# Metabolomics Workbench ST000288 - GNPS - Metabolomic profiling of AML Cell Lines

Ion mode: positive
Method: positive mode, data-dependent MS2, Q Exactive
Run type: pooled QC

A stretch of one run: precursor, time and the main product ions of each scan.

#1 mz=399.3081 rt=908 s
57.0701 3
121.0650 3
184.0735 10
189.8078 3
397.7112 3
399.3082 100

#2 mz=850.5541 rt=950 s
86.0967 26
146.9819 100
184.0737 28
408.2197 6
448.3464 6
492.2590 6
577.5176 11
578.5240 8
599.5008 37
723.4874 8

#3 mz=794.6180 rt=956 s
86.0965 13
146.9818 14
184.0734 100
185.0769 5

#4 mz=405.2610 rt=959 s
62.7310 5
72.5468 6
72.7385 4
115.7709 5
136.6625 5
184.0740 11
186.5965 6
265.0397 5
405.2620 100

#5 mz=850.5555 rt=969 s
86.0968 39
146.9821 100
184.0732 25
349.7858 5
354.2826 5
447.7582 5
577.5171 22
599.5026 30
600.5076 5
766.3967 5

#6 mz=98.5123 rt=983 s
57.0452 100
58.0291 8

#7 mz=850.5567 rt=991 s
86.0966 34
91.0576 7
146.9820 100
184.0736 23
257.1275 5
355.0714 6
577.5182 20
599.5031 36
600.5048 8
723.4928 5

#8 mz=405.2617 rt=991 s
74.9605 5
116.8380 5
127.1122 5
147.8547 5
149.0233 26
184.0736 22
405.2610 100

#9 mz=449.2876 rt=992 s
59.0609 29
98.0902 3
138.8927 3
164.1158 3
449.2884 100

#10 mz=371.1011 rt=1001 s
73.0470 20
91.0576 100
114.0731 5
184.0736 18
264.2703 6
285.0098 47
299.0634 5
303.0211 6
311.2953 41
312.2979 16

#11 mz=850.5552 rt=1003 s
86.0966 29
146.9821 100
184.0735 15
577.5185 19
599.5000 39
600.5062 7

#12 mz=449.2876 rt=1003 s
59.0608 62
92.0855 6
166.2016 3
171.8334 3
432.6566 3
449.2884 100

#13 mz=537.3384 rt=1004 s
191.8057 4
228.0877 3
264.2691 13
282.2791 7
291.2364 4
369.9691 4
537.3425 100

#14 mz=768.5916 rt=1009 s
86.0967 18
120.9665 9
146.9819 19
164.0079 8
184.0737 100

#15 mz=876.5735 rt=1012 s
86.0965 41
89.0526 4
92.0857 7
146.9821 100
184.0743 16
465.5522 4
589.5718 4
603.5350 22
625.5165 37
626.5188 16

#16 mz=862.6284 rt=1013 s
104.1071 8
184.0742 33
252.2690 10
264.2692 100
265.2722 13
282.2799 14

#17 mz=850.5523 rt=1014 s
86.0967 27
146.9822 100
184.0735 14
577.5173 22
578.5285 7
599.5027 34
600.5065 5

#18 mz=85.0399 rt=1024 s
56.0500 6
57.0533 5
67.0295 5
85.0400 100

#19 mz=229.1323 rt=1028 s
147.0795 11
187.0985 35
188.1061 100

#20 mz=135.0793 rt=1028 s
53.0266 4
84.0322 5
93.0451 81
94.0529 100
135.0796 50

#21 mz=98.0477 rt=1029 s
56.0374 100
98.0478 11

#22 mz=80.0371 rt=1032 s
52.0187 13
53.0266 9
54.0344 100
80.0371 20

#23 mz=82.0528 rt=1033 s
54.0343 100
55.0376 5
82.0527 11

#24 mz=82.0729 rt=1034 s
54.0343 100
55.0376 10

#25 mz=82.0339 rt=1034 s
54.0342 100
55.0376 8

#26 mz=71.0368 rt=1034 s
55.0183 17
63.3008 11
68.1091 11
71.0330 16
71.0367 100

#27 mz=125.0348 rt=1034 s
82.0529 58
83.0500 16
83.0562 100

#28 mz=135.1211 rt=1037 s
68.0374 4
84.0322 6
93.0453 80
94.0531 100

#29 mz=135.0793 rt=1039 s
68.0373 4
84.0322 9
93.0451 86
94.0530 100
95.0561 5
135.0797 57

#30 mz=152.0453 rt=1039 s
68.0326 5
69.9925 4
82.0527 38
94.0532 7
110.0715 100
111.0794 17
123.0792 23

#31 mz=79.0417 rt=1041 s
52.0186 100
53.0265 35
53.9979 13

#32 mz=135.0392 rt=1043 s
84.0321 7
93.0451 90
94.0529 100

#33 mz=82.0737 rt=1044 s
54.0344 100
55.0377 12

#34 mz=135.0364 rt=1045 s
84.0321 9
93.0451 93
94.0529 100

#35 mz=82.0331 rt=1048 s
54.0343 100
55.0377 8

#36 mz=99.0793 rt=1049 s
56.0372 96
57.0451 28
58.0293 100
58.0528 81

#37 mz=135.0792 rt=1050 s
84.0321 10
93.0450 94
94.0528 100
135.0794 61
